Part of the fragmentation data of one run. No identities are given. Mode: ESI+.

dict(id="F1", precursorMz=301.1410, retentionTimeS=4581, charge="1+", masses=[159.099, 175.114, 185.091, 198.097, 200.798, 210.101, 214.216, 216.174, 220.260, 245.293, 272.325, 273.343], heights=[763, 514, 739, 355, 259, 319, 625, 679, 235, 999, 318, 393])

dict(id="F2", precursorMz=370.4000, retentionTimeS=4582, masses=[161.169, 195.229, 230.215, 232.211, 244.284, 269.235, 282.344, 285.082, 295.300, 296.316, 310.259, 311.129, 312.307, 314.170, 315.252, 327.390, 328.326, 329.156, 335.362, 343.352, 353.355, 354.171], heights=[61, 170, 61, 82, 83, 110, 109, 82, 119, 60, 492, 236, 215, 196, 59, 106, 196, 688, 109, 94, 999, 91])

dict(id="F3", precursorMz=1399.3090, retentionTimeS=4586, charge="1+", masses=[313.835, 477.900, 656.965, 695.836, 708.968, 822.052, 823.914, 899.985, 918.311, 955.157, 1121.568, 1143.567, 1147.963, 1177.523, 1179.568, 1227.636, 1276.490, 1340.486, 1342.967, 1381.900, 1382.844, 1383.762], heights=[55, 84, 97, 66, 59, 113, 70, 46, 47, 99, 53, 80, 54, 51, 49, 57, 49, 142, 152, 147, 434, 999])

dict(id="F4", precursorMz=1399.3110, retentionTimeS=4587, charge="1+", masses=[461.700, 491.566, 753.699, 791.256, 836.225, 847.140, 884.121, 886.203, 954.269, 998.407, 1022.361, 1051.586, 1096.478, 1108.303, 1317.374, 1326.747, 1358.175, 1364.075, 1366.547, 1380.666, 1381.745, 1382.661], heights=[97, 74, 84, 142, 136, 126, 78, 87, 96, 73, 106, 73, 102, 74, 82, 107, 107, 97, 79, 85, 269, 999])

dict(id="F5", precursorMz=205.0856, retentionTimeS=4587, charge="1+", masses=[103.037, 149.156, 154.980, 162.210, 163.087, 187.112], heights=[52, 999, 36, 50, 407, 232])

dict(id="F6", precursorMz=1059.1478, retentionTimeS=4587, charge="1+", masses=[125.000, 184.073, 606.660, 1041.172, 1059.147], heights=[32, 999, 33, 41, 204])

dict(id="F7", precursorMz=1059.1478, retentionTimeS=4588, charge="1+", masses=[606.901, 1001.449, 1024.479, 1041.321, 1042.437, 1043.232], heights=[81, 30, 35, 149, 999, 35])

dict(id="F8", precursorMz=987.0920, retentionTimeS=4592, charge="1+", masses=[97.101, 114.842, 124.914, 131.107, 143.843, 163.985, 195.949, 356.357, 356.387, 478.996, 525.420, 580.047, 723.033, 853.393, 884.468, 884.991, 969.072], heights=[914, 460, 468, 407, 530, 420, 456, 340, 393, 430, 511, 413, 474, 377, 462, 445, 999])

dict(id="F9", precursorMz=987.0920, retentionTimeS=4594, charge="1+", masses=[926.594, 927.440, 929.224, 943.599, 951.451, 952.400, 957.160, 968.572, 969.584, 970.307, 971.363], heights=[33, 54, 82, 31, 36, 33, 36, 188, 745, 999, 30])

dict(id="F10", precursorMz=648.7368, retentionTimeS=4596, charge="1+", masses=[630.872], heights=[999])

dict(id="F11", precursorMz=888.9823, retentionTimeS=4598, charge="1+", masses=[184.073, 268.300, 272.295, 282.315, 296.331, 300.326, 310.347, 324.362, 328.357, 338.378, 352.393, 356.388, 801.542, 870.974, 888.982], heights=[6, 6, 27, 7, 18, 82, 9, 20, 77, 20, 34, 144, 5, 37, 999])

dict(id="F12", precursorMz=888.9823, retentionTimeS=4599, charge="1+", masses=[801.851, 828.908, 871.266, 872.211], heights=[69, 96, 999, 461])

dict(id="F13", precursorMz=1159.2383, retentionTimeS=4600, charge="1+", masses=[526.090, 537.897, 550.848, 553.898, 596.897, 607.020, 609.990, 725.037, 750.105, 850.367, 899.948, 903.217, 919.172, 1068.767, 1071.518, 1094.621, 1099.277, 1100.191, 1106.799, 1128.966, 1133.508, 1141.496], heights=[176, 166, 217, 164, 241, 232, 149, 159, 142, 149, 206, 221, 156, 168, 170, 145, 465, 445, 153, 195, 305, 999])

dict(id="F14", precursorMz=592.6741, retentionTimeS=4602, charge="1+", masses=[591.663, 591.819, 591.863, 591.905, 591.949, 591.993, 592.124, 592.211, 592.299, 592.340, 592.386, 592.429, 592.472, 592.516, 592.674, 592.824, 592.864, 592.908, 592.951, 592.996], heights=[637, 5, 6, 6, 5, 5, 5, 5, 6, 6, 7, 7, 7, 7, 999, 6, 7, 6, 6, 5])

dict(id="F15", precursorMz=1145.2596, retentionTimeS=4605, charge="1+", masses=[486.413, 585.729, 598.698, 606.753, 608.733, 633.061, 635.745, 776.547, 808.857, 836.053, 891.075, 892.699, 894.764, 921.193, 999.226, 1027.434, 1085.423, 1087.609, 1088.655, 1090.351, 1127.426, 1128.453], heights=[238, 277, 176, 197, 228, 310, 199, 271, 281, 235, 196, 355, 179, 246, 297, 264, 439, 403, 204, 550, 999, 316])

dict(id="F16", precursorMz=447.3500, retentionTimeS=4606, masses=[140.118, 141.182, 149.048, 265.256, 289.343, 307.327, 308.357, 362.142, 387.471, 405.421, 418.001, 429.501, 431.392, 432.438, 439.065], heights=[53, 826, 74, 31, 999, 474, 37, 80, 172, 45, 30, 594, 423, 38, 31])

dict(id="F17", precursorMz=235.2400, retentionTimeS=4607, masses=[109.139, 118.836, 132.143, 133.125, 136.132, 174.151, 176.228, 178.220, 179.179, 193.151, 193.822, 206.217, 217.257, 218.239], heights=[63, 146, 432, 32, 151, 212, 42, 999, 196, 697, 131, 46, 762, 306])

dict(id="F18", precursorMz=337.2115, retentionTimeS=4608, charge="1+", masses=[97.098, 169.174, 170.901, 192.146, 193.243, 198.159, 205.991, 207.078, 220.279, 223.032, 224.014, 235.234, 249.262, 263.327, 278.323, 279.317, 282.196, 291.304, 296.305, 320.383, 328.665], heights=[162, 135, 226, 189, 326, 219, 135, 216, 375, 250, 215, 279, 282, 142, 505, 999, 172, 424, 177, 986, 124])

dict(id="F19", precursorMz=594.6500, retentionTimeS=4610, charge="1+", masses=[534.598, 576.864, 577.990], heights=[95, 999, 258])

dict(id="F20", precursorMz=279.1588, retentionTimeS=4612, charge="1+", masses=[149.124, 205.138, 207.256], heights=[162, 999, 34])

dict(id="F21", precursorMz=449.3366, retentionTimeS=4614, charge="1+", masses=[277.217, 289.344, 291.300, 324.762, 346.308, 347.341, 386.461, 388.452, 393.359, 405.474, 431.477, 432.509, 433.323], heights=[33, 66, 57, 33, 37, 61, 68, 36, 103, 111, 999, 153, 89])

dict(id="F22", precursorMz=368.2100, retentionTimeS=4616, masses=[132.135, 308.342, 310.303, 350.392, 351.418], heights=[999, 96, 58, 256, 81])

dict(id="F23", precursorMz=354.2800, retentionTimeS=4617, masses=[103.142, 175.148, 335.178, 337.414], heights=[999, 604, 39, 400])

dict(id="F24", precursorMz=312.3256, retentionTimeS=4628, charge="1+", masses=[109.987, 138.177, 165.213, 181.170, 194.152, 207.168, 208.116, 213.103, 217.877, 226.174, 227.204, 241.291, 252.277, 269.307, 294.350, 295.288, 296.162, 303.342], heights=[55, 134, 30, 41, 89, 33, 39, 31, 38, 55, 117, 36, 594, 73, 999, 454, 89, 46])

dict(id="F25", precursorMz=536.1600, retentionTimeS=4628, masses=[149.045, 167.055, 223.063, 281.051, 299.062, 302.908, 304.904, 320.919, 322.914, 344.977, 358.844, 359.029, 392.851, 415.036, 417.857, 433.851, 434.860, 451.862, 476.756, 476.870, 494.880, 503.106], heights=[136, 52, 38, 177, 351, 73, 40, 175, 83, 34, 92, 56, 52, 179, 440, 61, 113, 126, 62, 999, 48, 31])

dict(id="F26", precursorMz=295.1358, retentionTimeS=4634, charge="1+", masses=[100.077, 138.132, 140.171, 141.006, 191.081, 193.222, 218.269, 235.288, 251.276, 252.293, 253.261, 277.283, 278.332], heights=[62, 114, 293, 138, 32, 43, 38, 135, 53, 71, 31, 999, 685])

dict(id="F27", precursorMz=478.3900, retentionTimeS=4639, masses=[95.086, 97.102, 102.128, 103.131, 109.101, 167.994, 263.902, 304.904, 322.914, 359.843, 360.839, 418.855, 419.852, 437.862], heights=[31, 38, 201, 48, 36, 35, 40, 149, 312, 36, 303, 167, 999, 38])

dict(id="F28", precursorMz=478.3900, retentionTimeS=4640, masses=[152.156, 168.085, 295.245, 361.075, 377.401, 417.694, 418.471, 419.344, 420.036, 420.744, 421.703, 425.252, 433.523, 436.421, 441.971, 443.502, 448.547, 459.666, 460.561, 461.484, 462.405, 469.657], heights=[40, 43, 58, 42, 47, 44, 168, 183, 211, 120, 61, 53, 256, 63, 72, 133, 54, 223, 999, 448, 114, 70])

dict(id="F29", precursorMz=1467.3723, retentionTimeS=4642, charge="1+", masses=[665.995, 736.322, 811.338, 833.247, 853.982, 861.230, 865.549, 866.179, 875.709, 891.094, 894.063, 906.330, 907.211, 908.130, 917.283, 1360.019, 1362.763, 1408.814, 1412.971, 1450.099, 1451.037, 1451.905], heights=[223, 231, 254, 999, 222, 962, 361, 350, 416, 719, 334, 630, 673, 384, 392, 247, 253, 517, 332, 227, 631, 885])

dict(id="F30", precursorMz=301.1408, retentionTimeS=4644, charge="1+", masses=[155.099, 161.190, 189.181, 191.850, 199.242, 202.201, 231.202, 240.297, 241.266, 244.272, 245.226, 257.261, 259.256, 263.973, 266.266, 283.296, 284.323, 299.348], heights=[52, 68, 41, 41, 67, 46, 85, 297, 357, 290, 194, 77, 127, 46, 67, 999, 255, 43])

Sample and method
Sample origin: Homo sapiens
MS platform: LTQ Orbitrap Velos
Sample: time: 24 h; treatment: icMERS-CoV infection; method: lipidomics LC-MS/MS positive mode, HSS T3 column, LTQ Orbitrap Velos; material: primary human airway epithelial cells
Project: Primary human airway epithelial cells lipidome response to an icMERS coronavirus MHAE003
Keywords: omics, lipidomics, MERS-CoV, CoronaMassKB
